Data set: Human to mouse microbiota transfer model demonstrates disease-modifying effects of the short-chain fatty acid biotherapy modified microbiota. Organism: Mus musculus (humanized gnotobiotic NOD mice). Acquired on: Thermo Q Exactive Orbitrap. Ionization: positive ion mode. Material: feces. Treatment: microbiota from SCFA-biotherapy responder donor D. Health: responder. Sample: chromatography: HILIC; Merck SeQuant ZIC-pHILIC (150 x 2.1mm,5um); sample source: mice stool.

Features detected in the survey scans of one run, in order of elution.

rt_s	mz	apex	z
309	348.1773	1.5e6	-
309	271.1540	1.5e6	-
309	393.1667	1.3e6	-
309	329.1511	1.2e6	-
309	480.2165	1.2e6	-
309	506.2799	1.1e6	-
310	335.1602	2.4e6	-
310	450.1766	1.4e6	-
310	318.2036	1.3e6	-
310	417.1731	1.2e6	-
310	437.1938	1.2e6	-
310	257.1501	1.1e6	-
311	306.1487	4.9e6	-
311	232.0973	2.1e6	-
311	416.1713	1.9e6	-
311	243.1343	1.9e6	-
311	254.1387	1.5e6	-
311	423.1802	1.4e6	-
311	366.1551	1.3e6	-
311	290.1968	1.2e6	-
311	441.2020	1.1e6	-
311	378.1545	1.1e6	-
312	375.1886	2.5e6	-
312	408.2130	2.2e6	-
312	367.1503	2.0e6	-
312	427.2192	1.3e6	-
312	247.1544	1.3e6	-
312	382.1977	1.2e6	-
313	283.1284	2.6e6	-
313	518.2617	2.3e6	-
313	249.1260	2.2e6	-
313	658.1986	1.9e6	1
313	274.1077	1.7e6	-
313	328.1537	1.3e6	-
313	304.1184	1.1e6	-
314	304.2121	4.1e6	-
314	209.1179	3.0e6	-
314	323.1602	2.6e6	-
314	336.1433	2.4e6	-
314	394.1978	2.4e6	-
314	266.1386	2.0e6	-
314	273.1241	1.9e6	-
314	383.1924	1.8e6	-
314	345.2127	1.8e6	-
314	363.1553	1.8e6	-
314	232.1547	1.5e6	-
314	224.1285	1.5e6	-
314	373.1738	1.3e6	-
314	290.1021	1.1e6	-
314	335.1253	1.1e6	-
315	210.1130	5.7e6	1
315	276.1809	3.5e6	-
315	341.1701	3.3e6	1
315	377.1698	3.0e6	-
315	261.1450	2.5e6	-
315	556.1557	2.2e6	-
315	288.1927	1.8e6	-
315	272.1611	1.6e6	-
315	305.1502	1.6e6	-
315	365.1714	1.6e6	-
315	287.1855	1.6e6	-
315	241.1438	1.5e6	-
315	259.0749	1.4e6	-
315	420.1664	1.2e6	-
315	274.1767	1.2e6	-
315	231.1598	1.1e6	-
315	254.1138	2.9e6	-
315	350.1553	2.9e6	-
315	300.1569	2.6e6	-
315	239.0748	2.1e6	-
315	329.1713	2.0e6	-
315	330.2031	2.0e6	-
315	248.1859	1.7e6	-
315	304.1518	1.4e6	-
315	409.1657	1.2e6	-
315	244.0975	1.1e6	-
315	401.1415	1.1e6	-
316	239.1393	4.6e6	-
316	324.1579	4.1e6	-
316	217.1549	4.1e6	-
316	377.1923	2.7e6	-
316	353.1705	2.4e6	-
316	312.1580	2.0e6	-
316	307.1290	1.4e6	-
316	240.0691	1.4e6	-
316	230.0848	1.3e6	-
316	365.1391	1.3e6	-
316	348.1449	1.2e6	-
316	316.1878	1.2e6	-
317	195.1232	2.8e6	-
317	362.1235	1.6e6	-
317	333.1443	1.4e6	-
317	387.1888	1.4e6	-
317	329.1145	1.3e6	-
317	245.1500	1.2e6	-
317	212.1283	1.1e6	-
317	312.1926	1.1e6	-
317	346.1286	1.1e6	-
318	188.1286	3.5e6	-
318	326.2079	1.4e6	-
318	301.1767	1.3e6	-
318	359.1815	1.3e6	-
318	247.1295	1.2e6	-
318	378.1722	1.1e6	-
318	225.1488	1.1e6	-
319	295.1656	4.8e6	-
319	206.0838	1.9e6	-
319	371.1930	1.4e6	-
319	253.1434	1.4e6	-
319	300.1929	1.3e6	-
320	361.1402	1.5e6	-
320	344.1302	1.3e6	-
320	194.1263	1.1e6	-
320	223.1080	1.1e6	-
321	327.1541	2.9e6	-
321	283.0873	1.6e6	-
321	373.1421	1.1e6	-
322	439.3574	3.3e6	-
322	332.1499	1.4e6	-
322	476.4108	1.4e6	-
322	330.1681	1.1e6	-
322	299.1255	1.1e6	-
323	423.3625	3.5e6	-
323	285.1454	1.6e6	-
323	304.1878	1.3e6	-
323	229.1819	1.1e6	-
324	310.2743	2.5e6	-
324	133.1014	1.8e6	-
324	293.1132	1.5e6	-
324	403.1842	1.3e6	-
325	246.1703	5.0e6	-
325	299.1726	1.3e6	-
325	440.3609	1.2e6	-
326	459.3828	2.8e6	-
326	227.1758	1.9e6	-
326	313.1395	1.1e6	-
326	191.0919	3.8e6	-
326	215.1394	1.1e6	-
327	396.1292	1.4e6	-
327	168.0660	1.1e6	-
328	379.1514	1.4e6	-
328	405.1684	1.1e6	-
329	421.2088	1.3e6	-
329	282.1462	1.2e6	-
329	354.1544	1.1e6	-
330	105.0547	4.6e6	-
330	212.1370	1.7e6	-
330	369.1780	1.4e6	-
331	87.0441	2.5e6	-
331	284.1254	1.8e6	-
333	228.1597	1.5e6	-
334	424.3660	1.3e6	-
336	217.1076	1.2e6	-
336	455.3524	3.0e6	-
336	443.3803	1.3e6	-
337	473.3630	2.4e6	-
337	316.1530	2.0e6	-
337	491.3739	1.7e6	-
337	276.0871	1.4e6	-
338	458.3715	3.9e6	-
338	471.3476	2.0e6	-
338	475.3783	1.4e6	-
338	100.0648	1.2e6	-
338	100.0688	1.1e6	-
338	411.1901	1.1e6	-
340	281.1139	1.3e6	-
340	279.1710	1.2e6	-
341	283.1659	1.4e6	-
341	441.2020	1.2e6	-
344	192.0688	1.1e6	-
345	338.1730	1.2e6	-
347	227.1648	1.2e6	-
348	262.1653	3.2e6	-
348	390.1877	1.5e6	-
349	322.1439	1.1e6	-
350	453.3427	1.1e6	-
351	350.1228	2.4e6	-
351	290.1365	1.7e6	-
351	313.1385	1.1e6	-
352	306.1332	3.0e6	-
352	368.1336	1.5e6	-
352	325.1557	1.2e6	-
353	558.4523	3.3e6	-
353	574.4470	1.8e6	-
353	171.0656	1.5e6	-
354	304.1183	1.2e6	-
354	302.1594	1.1e6	-
355	274.1288	1.8e6	-
355	306.0975	1.4e6	-
355	365.1411	1.2e6	-
355	280.1174	3.5e6	-
355	222.1129	3.2e6	-
355	294.1325	2.5e6	-
355	298.1473	2.3e6	-
355	278.1021	2.3e6	-
355	208.0974	2.3e6	-
355	232.0972	2.2e6	-
355	230.0849	1.8e6	-
355	416.1709	1.4e6	-
355	291.1457	1.4e6	-
